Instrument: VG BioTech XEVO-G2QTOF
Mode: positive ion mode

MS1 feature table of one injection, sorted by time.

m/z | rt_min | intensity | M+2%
137.096 | 4.36 | 2.6e2 | -
405.128 | 4.36 | 2.3e2 | -
182.983 | 4.36 | 1.8e2 | -
154.989 | 4.36 | 1.3e2 | -
112.014 | 4.36 | 1.2e2 | -
254.159 | 4.36 | 2.9e2 | -
405.142 | 4.36 | 1.8e2 | -
416.271 | 4.37 | 1.6e2 | -
637.161 | 4.37 | 1.2e2 | -
484.192 | 4.37 | 1.9e2 | -
188.957 | 4.37 | 1.3e2 | -
582.218 | 4.37 | 2.3e2 | -
409.163 | 4.37 | 2.1e2 | -
153.128 | 4.37 | 1.6e2 | -
130.050 | 4.37 | 1.3e2 | -
563.193 | 4.38 | 3.1e2 | -
148.060 | 4.38 | 1.4e2 | -
192.143 | 4.38 | 1.3e2 | -
199.986 | 4.38 | 1.3e2 | -
416.262 | 4.38 | 1.1e2 | -
405.135 | 4.38 | 2.7e2 | -
158.005 | 4.38 | 2.1e2 | -
622.229 | 4.38 | 1.7e2 | -
123.080 | 4.38 | 1.2e2 | -
628.168 | 4.38 | 1.2e2 | -
287.059 | 4.39 | 3.0e2 | -
182.987 | 4.39 | 1.6e2 | -
137.099 | 4.39 | 1.5e2 | -
121.100 | 4.39 | 1.1e2 | -
563.206 | 4.39 | 1.8e2 | -
580.200 | 4.39 | 2.0e2 | -
303.047 | 4.39 | 1.6e2 | -
483.196 | 4.39 | 1.1e2 | -
154.993 | 4.40 | 1.4e2 | -
163.042 | 4.40 | 2.4e2 | -
836.281 | 4.40 | 1.2e2 | -
141.091 | 4.40 | 3.1e2 | -
450.119 | 4.40 | 2.0e2 | -
199.988 | 4.40 | 1.7e2 | -
184.987 | 4.40 | 1.7e2 | -
102.033 | 4.40 | 1.5e2 | -
609.142 | 4.40 | 1.3e2 | -
163.039 | 4.41 | 2.9e2 | -
186.957 | 4.41 | 2.8e2 | -
744.939 | 4.42 | 3.0e2 | -
479.123 | 4.42 | 2.2e2 | -
595.167 | 4.42 | 1.2e2 | -
416.263 | 4.43 | 2.9e2 | -
110.017 | 4.43 | 2.4e2 | -
409.168 | 4.43 | 3.0e2 | -
627.156 | 4.43 | 1.3e2 | -
744.928 | 4.44 | 3.0e2 | -
930.918 | 4.44 | 2.6e2 | -
744.540 | 4.44 | 2.5e2 | -
620.778 | 4.44 | 1.5e2 | -
181.123 | 4.44 | 1.4e2 | -
650.212 | 4.44 | 3.4e2 | -
479.118 | 4.44 | 2.2e2 | -
930.651 | 4.44 | 1.5e2 | -
745.140 | 4.45 | 3.6e2 | -
931.169 | 4.45 | 2.3e2 | -
620.609 | 4.45 | 1.1e2 | -
606.266 | 4.45 | 3.2e2 | -
583.230 | 4.45 | 2.9e2 | -
315.107 | 4.45 | 2.1e2 | -
171.992 | 4.45 | 1.5e2 | -
745.544 | 4.46 | 2.0e2 | -
583.214 | 4.46 | 1.8e2 | -
197.119 | 4.46 | 1.6e2 | -
202.954 | 4.46 | 1.3e2 | -
109.099 | 4.46 | 1.1e2 | -
627.186 | 4.46 | 1.6e2 | -
89.507 | 4.46 | 1.3e2 | -
565.207 | 4.47 | 2.6e2 | -
293.628 | 4.47 | 2.4e2 | -
535.113 | 4.47 | 1.9e2 | -
149.042 | 4.47 | 1.3e2 | -
121.102 | 4.47 | 1.1e2 | -
604.253 | 4.48 | 3.3e2 | -
588.257 | 4.48 | 2.6e2 | -
219.115 | 4.48 | 1.3e2 | -
631.196 | 4.51 | 3.2e2 | -
128.951 | 4.51 | 2.6e2 | -
636.244 | 4.52 | 3.5e2 | -
186.954 | 4.52 | 2.2e2 | -
371.203 | 4.53 | 3.3e2 | -
627.176 | 4.54 | 1.6e2 | -
225.594 | 4.54 | 1.6e2 | -
757.221 | 4.55 | 1.4e2 | -
757.202 | 4.56 | 3.1e2 | -
156.965 | 4.56 | 1.7e2 | -
650.233 | 4.56 | 1.3e2 | -
465.127 | 4.56 | 1.9e2 | -
147.932 | 4.56 | 1.2e2 | -
182.986 | 4.58 | 2.1e2 | -
535.110 | 4.58 | 2.0e2 | -
836.292 | 4.58 | 1.7e2 | -
836.278 | 4.58 | 1.9e2 | -
186.958 | 4.59 | 2.6e2 | -
153.130 | 4.59 | 1.3e2 | -
